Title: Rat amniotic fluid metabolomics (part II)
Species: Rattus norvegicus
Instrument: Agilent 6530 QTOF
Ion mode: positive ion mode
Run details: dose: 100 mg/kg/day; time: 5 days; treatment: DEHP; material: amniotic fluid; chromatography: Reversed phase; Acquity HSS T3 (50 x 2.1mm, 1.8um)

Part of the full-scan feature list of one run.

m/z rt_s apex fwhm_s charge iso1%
808.536 1443 3.2e3 4 1 72
541.124 1443 2.4e3 4 1 49
856.522 1443 2.3e3 5 1 52
820.513 1443 1.9e3 5 - -
434.761 1443 8.0e3 5 2 48
753.526 1444 3.0e3 8 1 53
384.748 1445 3.0e3 3 - -
768.554 1445 2.4e3 5 - -
724.027 1445 3.9e3 3 1 37
403.753 1445 2.8e3 2 - -
825.577 1445 2.1e3 5 - -
727.034 1446 3.2e3 4 1 49
886.507 1446 2.0e3 6 1 70
422.763 1446 1.1e4 5 2 61
806.567 1446 9.2e3 5 1 56
786.483 1446 8.3e3 4 - -
381.733 1446 6.1e3 4 2 55
450.301 1446 3.5e3 3 - -
736.564 1446 2.5e3 4 - -
896.537 1446 2.3e3 5 1 55
789.499 1446 2.2e3 3 - -
425.236 1446 2.1e3 5 - -
142.031 1446 2.0e3 7 - -
810.484 1446 2.0e3 4 - -
423.760 1446 1.9e3 4 - -
796.507 1447 1.1e4 5 1 51
127.957 1447 8.7e3 21 - -
437.725 1447 4.3e3 5 2 63
779.029 1447 2.2e3 3 - -
374.744 1447 2.1e3 5 - -
290.930 1447 2.0e3 10 - -
766.534 1447 3.0e3 7 1 59
185.110 1448 5.5e3 8 - -
398.255 1448 3.3e3 5 - -
395.226 1448 2.4e3 6 - -
779.544 1448 4.3e3 5 - -
272.947 1448 3.4e3 13 - -
411.261 1448 2.0e3 4 - -
929.752 1449 2.4e3 10 - -
170.991 1449 2.0e3 24 - -
899.713 1449 2.0e3 10 1 71
851.709 1449 4.6e3 7 1 57
360.324 1449 3.8e3 10 1 30
907.770 1449 3.7e3 10 1 69
901.723 1449 2.6e3 10 1 57
453.335 1449 2.1e3 5 - -
877.729 1449 2.0e3 10 - -
167.064 1450 5.2e3 8 - -
367.336 1450 4.7e3 5 1 32
416.365 1450 3.5e3 4 - -
191.020 1450 2.3e3 29 - -
304.263 1450 2.2e3 7 - -
884.764 1450 2.0e3 8 - -
286.931 1450 2.0e3 17 - -
438.347 1450 1.0e4 4 1 33
127.963 1450 9.6e3 7 - -
927.740 1450 5.3e3 8 1 59
481.401 1450 4.2e3 4 1 35
415.357 1450 2.9e3 4 - -
304.944 1450 2.5e3 12 - -
290.935 1450 2.1e3 6 - -
393.266 1450 2.1e3 7 - -
255.947 1450 1.9e3 7 - -
485.360 1451 5.6e3 7 1 35
486.362 1451 2.2e3 11 - -
309.212 1451 2.6e3 4 - -
318.945 1451 2.1e3 14 - -
202.997 1451 2.1e3 16 - -
127.980 1452 5.9e3 7 - -
445.368 1452 4.8e3 15 1 34
429.373 1452 4.6e3 6 1 42
295.194 1452 2.8e3 11 - -
229.942 1453 2.2e3 7 - -
395.236 1453 4.0e3 6 2 79
450.300 1453 2.2e3 5 - -
445.722 1453 2.0e3 8 2 66
313.158 1453 1.9e3 4 - -
812.497 1454 1.1e4 6 1 50
816.514 1454 7.3e3 5 1 43
450.732 1454 4.4e3 8 2 57
834.490 1454 4.2e3 4 1 58
437.736 1454 4.2e3 5 2 48
752.028 1454 3.8e3 5 1 42
826.458 1454 2.2e3 4 - -
387.753 1454 2.0e3 7 - -
394.742 1454 6.0e3 6 - -
738.043 1454 4.9e3 4 2 125
414.250 1454 3.0e3 4 2 64
787.529 1454 2.2e3 5 - -
760.525 1454 2.0e3 5 - -
772.035 1454 1.9e3 4 2 116
761.015 1454 1.9e3 4 2 97
401.764 1455 4.9e3 4 - -
741.051 1455 3.9e3 4 2 112
795.554 1455 3.9e3 5 - -
381.259 1455 3.5e3 4 2 51
785.529 1455 3.5e3 5 - -
311.150 1455 2.6e3 5 - -
724.560 1455 2.6e3 3 2 74
787.520 1455 2.3e3 8 - -
